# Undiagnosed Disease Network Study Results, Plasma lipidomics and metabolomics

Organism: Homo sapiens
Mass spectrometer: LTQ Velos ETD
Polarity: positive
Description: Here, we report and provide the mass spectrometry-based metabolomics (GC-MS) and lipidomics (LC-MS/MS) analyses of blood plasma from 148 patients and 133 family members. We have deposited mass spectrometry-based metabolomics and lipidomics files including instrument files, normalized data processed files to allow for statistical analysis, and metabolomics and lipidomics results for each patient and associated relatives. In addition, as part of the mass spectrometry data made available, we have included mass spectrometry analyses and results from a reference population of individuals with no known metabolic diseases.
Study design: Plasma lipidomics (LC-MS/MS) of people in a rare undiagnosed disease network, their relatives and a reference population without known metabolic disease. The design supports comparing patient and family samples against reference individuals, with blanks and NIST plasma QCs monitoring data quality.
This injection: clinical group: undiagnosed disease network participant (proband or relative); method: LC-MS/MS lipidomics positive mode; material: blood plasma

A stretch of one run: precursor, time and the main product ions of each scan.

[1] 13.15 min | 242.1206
225.2263 41
224.1807 74
215.2193 18
200.9627 14
199.7950 17
196.0749 14
183.1314 10
182.1386 100
174.8731 10
154.0717 9
142.0771 8
128.8967 8
126.1420 9
123.0968 16

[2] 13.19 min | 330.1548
313.0244 29
312.1030 32
311.1923 10
272.0715 17
269.9688 9
269.2259 8
268.3034 24
256.1620 7
245.0181 7
207.0534 100
206.2165 9
186.0669 34
145.0392 8
73.0538 6

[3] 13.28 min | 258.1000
241.1470 100
240.2831 30
239.1292 8
229.0144 7
223.0130 5
216.2225 7
212.2294 12
201.1657 6
199.0871 11
198.0795 8
190.0894 19
114.0268 15
105.9606 11
93.0617 7

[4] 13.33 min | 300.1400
283.2314 100
282.2704 32
272.2780 12
265.1659 41
256.2013 16
254.3125 14
241.1346 6
240.1323 10
237.0551 13
189.1752 9
168.0501 15
164.0817 12
131.1583 7
81.0633 6

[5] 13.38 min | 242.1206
225.2104 26
224.1664 100
215.2198 5
210.0292 12
205.2096 8
200.8175 11
196.1278 13
184.0829 11
183.1591 8
181.9266 45
154.0683 5
126.1598 6
98.0256 8
81.0522 5

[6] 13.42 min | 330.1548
313.1848 28
312.3479 16
311.1383 5
272.1664 16
270.2292 9
268.2751 35
258.1508 6
254.2389 5
245.1099 5
207.0583 100
195.0682 5
187.1149 4
186.0960 30
165.0852 5

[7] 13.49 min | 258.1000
241.1548 100
240.1958 56
216.9423 6
215.8690 12
213.9561 9
212.2103 18
200.1385 6
199.1071 36
198.0654 30
186.0300 7
180.1842 9
161.0843 11
156.0531 9
104.0649 6

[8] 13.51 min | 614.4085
614.4018 100
605.7938 1
597.3792 11
596.3237 3
584.4083 1
579.3834 1
572.3757 1
554.7310 1
415.2320 3
227.1744 1

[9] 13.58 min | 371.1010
355.0701 85
339.0379 4
299.0627 7
285.0098 100
281.0510 9
268.9783 3
266.9991 50
149.0449 6

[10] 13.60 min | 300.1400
283.2399 100
281.7100 37
264.0213 6
240.2304 10
229.1579 10
223.0191 14
213.1795 8
212.1531 18
201.1135 8
199.0024 7
188.0076 7
160.1805 7
150.8682 8
139.1823 8

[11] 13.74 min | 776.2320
429.0902 7
359.0268 22
355.0707 100
341.0192 27
327.3010 6
299.0637 19
285.0116 20
281.0516 30
267.0001 15
225.0424 11
223.0638 19
185.0770 8
184.0735 100
149.0449 16

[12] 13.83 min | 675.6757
186.0778 13
185.0771 27
184.0734 100
125.0000 3

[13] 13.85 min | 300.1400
283.0942 97
282.1158 100
265.2144 25
264.2661 14
258.0630 24
254.3217 21
247.2567 9
240.0140 30
230.0368 18
207.1290 7
159.0821 5
152.1152 10
139.0540 10
99.0798 7

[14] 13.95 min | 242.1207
225.1521 39
224.1516 75
223.2249 14
206.0167 12
199.1101 13
196.0290 14
184.1485 28
183.1846 10
181.9964 100
164.0947 23
127.1503 16
123.1046 20
114.9060 10
94.9650 11

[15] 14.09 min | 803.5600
786.4019 25
785.5925 11
730.3539 8
729.3545 4
562.3005 3
560.9683 2
505.1516 2
221.0850 17
220.0891 77
219.0941 100
204.1243 5
203.0442 8

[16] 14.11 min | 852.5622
835.6755 80
834.9861 100
833.8401 32
806.5958 30
795.2159 28
793.6948 41
789.6755 54
767.4967 54
765.5159 62
764.8161 41
752.3754 20
707.4413 26
634.5338 55
587.3776 29

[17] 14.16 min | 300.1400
283.0955 100
282.2102 46
272.3193 7
265.1716 12
264.1730 10
258.0044 12
256.0085 24
254.1735 13
241.1305 9
185.0192 8
168.1345 9
163.0016 8
151.1000 8
142.0446 7

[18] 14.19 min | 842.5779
822.9869 10
806.4979 14
757.5672 100
741.5858 9
720.8736 18
695.6280 19
678.5330 6
522.3572 5
516.4989 26
496.1320 7
487.0125 22
483.2808 4
397.1586 3
349.2271 6

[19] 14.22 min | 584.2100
313.0957 6
312.0992 2
311.0985 5
239.0763 54
238.0803 31
237.0797 100

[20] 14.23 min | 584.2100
535.1168 100
534.4819 17
373.0771 4
313.0782 3
311.0784 2
239.0482 17
238.0754 8
237.0583 24

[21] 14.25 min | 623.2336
615.0051 9
606.6025 6
605.3985 15
604.4406 6
567.2531 100
566.3628 6
563.0122 10
511.2852 14
493.1888 6
416.1442 7
415.2019 5
339.3394 9
337.2890 11
313.2805 6

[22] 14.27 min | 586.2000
315.0941 3
314.0937 3
313.0962 9
312.0969 3
311.0977 3
241.0725 17
240.0775 22
239.0760 100
238.0801 41
237.0795 67

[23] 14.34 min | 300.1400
283.2827 100
282.2758 58
272.7222 11
264.3306 8
259.1614 8
258.1129 17
240.0769 19
225.2578 7
198.1696 14
188.2272 7
166.9664 13
160.8920 5
122.0583 12
96.9403 14

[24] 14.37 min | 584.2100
313.0959 6
312.0999 3
311.0988 5
239.0758 57
238.0799 34
237.0794 100

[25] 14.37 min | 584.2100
534.9935 100
373.0340 4
371.0640 3
313.0860 2
239.0103 16
237.9918 7
237.0882 20

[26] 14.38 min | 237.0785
218.9760 100
195.1785 8
191.1738 14
179.1346 28
177.0635 18
163.1424 9
145.0239 13
126.1592 9
125.0988 7
123.0926 9
109.0524 15
105.1219 9
104.0975 86
95.0085 10

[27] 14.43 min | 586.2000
449.9092 3
427.6903 3
339.1579 3
314.1006 4
313.0977 7
241.1958 2
241.0724 17
240.0774 24
239.0760 100
238.0803 41
237.0797 69
130.9283 2
124.0460 2
107.0862 3

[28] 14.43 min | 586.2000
569.4731 6
567.9534 5
537.1046 100
536.4628 18
535.1881 7
527.3878 2
375.1749 3
371.1120 3
313.0987 2
241.0827 5
240.0796 4
239.0350 18
238.0301 9
236.9951 12

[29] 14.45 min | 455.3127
438.1917 25
437.3709 100
436.7404 16
413.2618 18
397.1861 19
395.3195 58
371.1240 64
367.2246 12
329.2192 74
325.2115 22
323.3143 41
315.1190 90
283.2542 12
171.0432 11

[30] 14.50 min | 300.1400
283.1704 93
282.1330 100
281.3065 29
269.1840 34
265.3190 11
264.2665 12
254.2917 18
242.0547 41
240.1409 22
223.0070 10
215.1313 22
175.0858 10
168.1425 13
140.0111 20

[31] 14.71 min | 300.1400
283.7704 9
283.1194 100
282.2073 64
273.0345 24
264.0500 10
255.2554 14
241.9483 7
227.2626 8
208.0053 7
186.1488 12
172.9256 8
169.1125 8
166.9412 10
106.0886 15

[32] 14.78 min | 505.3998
496.9743 100
488.3726 12
487.3425 58
469.5355 7
461.4702 4
447.2839 10
445.2460 13
431.1782 6
429.1657 4
421.0325 4
417.2918 5
371.0509 4
350.2912 7
221.2293 4

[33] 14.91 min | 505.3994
497.3501 68
496.7172 100
488.3754 26
487.3698 96
486.4850 9
469.3909 11
447.3492 12
445.3221 18
431.2705 19
407.4624 12
391.7131 14
351.3618 11
283.1047 12
211.2115 9

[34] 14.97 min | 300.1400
283.3022 75
282.2150 100
266.1646 9
265.0630 3
259.0872 14
255.1404 19
253.9823 7
240.2193 15
168.1792 22
161.1595 4
126.0997 4
106.0449 4
101.0894 7
92.9709 8

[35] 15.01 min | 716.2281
429.0883 15
371.1014 6
359.0285 31
355.0701 100
341.0178 41
299.0619 16
285.0099 21
281.0513 22
266.9993 11
237.0795 65
225.0437 8
223.0638 15
221.0844 5
149.0449 10

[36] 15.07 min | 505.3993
497.4570 26
496.8404 100
488.1921 14
487.3483 39
461.6613 5
445.3339 8
444.2350 8
431.2776 9
417.1857 7
391.2709 6
283.1060 13
281.9992 5
280.9817 7
267.0911 5

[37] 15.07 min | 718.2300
683.0470 58
668.9841 92
653.0266 14
447.0734 31
446.1025 14
445.2180 21
431.0217 100
430.0795 43
429.0264 35
373.1255 23
371.1167 14
357.0835 15
356.1628 8
355.0218 15

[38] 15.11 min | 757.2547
740.3942 20
739.6124 75
738.5898 27
699.6288 16
698.4757 52
697.3898 100
683.5247 12
671.6230 13
621.1406 19
616.4976 13
614.4248 12
385.2375 12
219.0943 14
184.0814 21

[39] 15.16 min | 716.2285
429.0887 16
371.0984 3
359.0291 31
355.0706 100
341.0179 45
299.0620 17
285.0102 20
281.0520 24
266.9988 13
237.0798 63
225.0430 6
223.0639 15
184.0726 5
149.0449 11

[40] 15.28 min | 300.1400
283.1343 100
282.2560 61
269.0856 9
267.2613 18
257.1899 18
254.1805 9
240.0571 16
226.2871 11
214.7557 28
209.0431 13
170.0373 11
168.1121 10
156.0057 12
99.1137 9

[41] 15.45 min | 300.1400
283.1506 100
282.2740 57
264.0847 13
242.0814 14
240.1175 33
239.1444 19
234.1947 24
232.1769 21
225.0120 13
207.1733 14
187.1704 27
155.1956 14
138.9063 18
90.1167 13

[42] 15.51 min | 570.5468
553.3446 19
552.3882 7
496.3628 15
478.3684 8
371.2288 7
328.2614 14
272.2113 100
271.1854 7
254.2568 25
225.1200 48
149.0100 7
137.0919 7
135.0004 11
123.0682 6

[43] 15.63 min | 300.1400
283.2215 100
282.1850 73
268.1487 16
264.1877 23
252.1385 13
241.0247 17
240.1718 12
213.0790 8
184.1172 13
178.0592 12
168.0555 19
164.9194 24
117.0807 9
114.0308 10

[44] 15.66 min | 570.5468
553.4905 6
552.3655 4
514.2481 33
496.4878 17
328.3188 15
272.3035 100
271.3406 7
254.3183 23
225.1760 45
207.1429 5
149.1275 7
137.0525 5
134.9997 11
121.0595 5

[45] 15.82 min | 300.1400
283.2149 100
273.2749 8
265.1626 13
255.2868 10
254.1869 12
240.9986 11
240.1013 37
239.0935 11
200.1711 10
195.1923 12
172.9495 11
167.1785 14
136.0093 12
128.1038 10

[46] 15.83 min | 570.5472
553.3897 20
552.4374 8
514.3661 7
496.4720 12
371.2204 7
328.3093 14
272.2756 100
254.2571 28
225.1244 48
149.0395 6
136.8623 5
135.0484 11
123.0641 5
120.9822 5

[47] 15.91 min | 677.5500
186.0779 14
185.0771 28
184.0736 100

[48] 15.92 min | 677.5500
659.5151 15
186.0279 13
185.0267 34
184.0234 100

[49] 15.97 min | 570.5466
496.4469 19
328.3227 15
272.2909 100
254.2483 21
225.1335 55
207.2001 5
158.1860 5
153.1519 5
151.0853 4
149.0933 8
137.0119 5
135.1015 11
123.0376 5
121.0283 4

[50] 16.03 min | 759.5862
741.3704 80
729.5221 21
723.5372 20
701.3484 60
700.3055 62
699.4825 100
698.6139 28
638.4265 23
637.7302 24
572.7744 26
505.1066 32
504.0524 24
281.8923 20
281.0798 36

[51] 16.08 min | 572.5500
497.5225 18
329.2767 16
328.2942 11
274.2501 12
273.2462 100
272.2305 92
255.2079 22
254.2256 20
226.1441 35
225.1108 47
137.0213 8
136.0464 8
135.0377 10
123.1027 7

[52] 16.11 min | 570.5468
514.6066 4
496.4962 11
328.2647 14
272.2835 100
254.2553 22
225.1677 50
207.1765 4
163.2073 3
158.1718 3
151.1182 4
149.1461 6
137.0484 7
135.0412 10
122.9842 6

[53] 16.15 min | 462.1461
430.0896 35
360.0295 74
359.0275 26
354.3238 3
342.0187 100
341.0184 30
325.9913 5
300.2191 4
238.0659 4
150.0439 8
149.0450 22
147.0656 4

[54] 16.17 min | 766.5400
594.6002 4
593.5399 10
572.6160 4
571.5649 8
195.9844 2
194.9559 12
184.8584 2
184.0192 100

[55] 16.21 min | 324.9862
308.2184 10
307.2175 100
306.2634 21
293.3241 23
289.2533 9
279.2288 18
267.3183 21
265.2447 9
247.1445 11
230.1993 6
205.2419 8
180.0822 11
171.2176 10
137.1591 6

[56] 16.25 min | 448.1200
407.2280 6
362.0263 87
361.0268 39
360.0310 18
344.0162 100
343.0163 50
342.0181 25
327.9825 12
269.1604 7
167.0006 7
157.8421 6
151.0415 20
149.0452 32
149.0240 12

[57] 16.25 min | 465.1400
447.4210 12
432.0865 54
362.0266 90
361.0280 28
360.0248 13
344.0154 100
343.0152 50
342.0191 27
341.0010 14
184.0734 21
172.8763 7
151.0415 13
149.0445 16
147.0673 7

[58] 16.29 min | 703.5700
685.5620 14
684.6053 5
186.0215 12
185.0223 28
184.0185 100

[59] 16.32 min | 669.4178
651.3557 8
633.9725 4
611.2667 100
587.2017 7
581.2977 4
553.1351 5
545.4230 32
544.3678 10
523.4221 4
497.2543 5
296.8442 4
279.2091 5
237.9976 6
193.0766 9

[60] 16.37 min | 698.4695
639.4598 36
638.4533 23
611.3596 13
555.3032 54
515.4634 100
514.4608 63
513.0288 7
499.2415 71
470.1729 8
467.2715 8
409.7760 7
311.2980 9
267.8862 8
146.9827 15
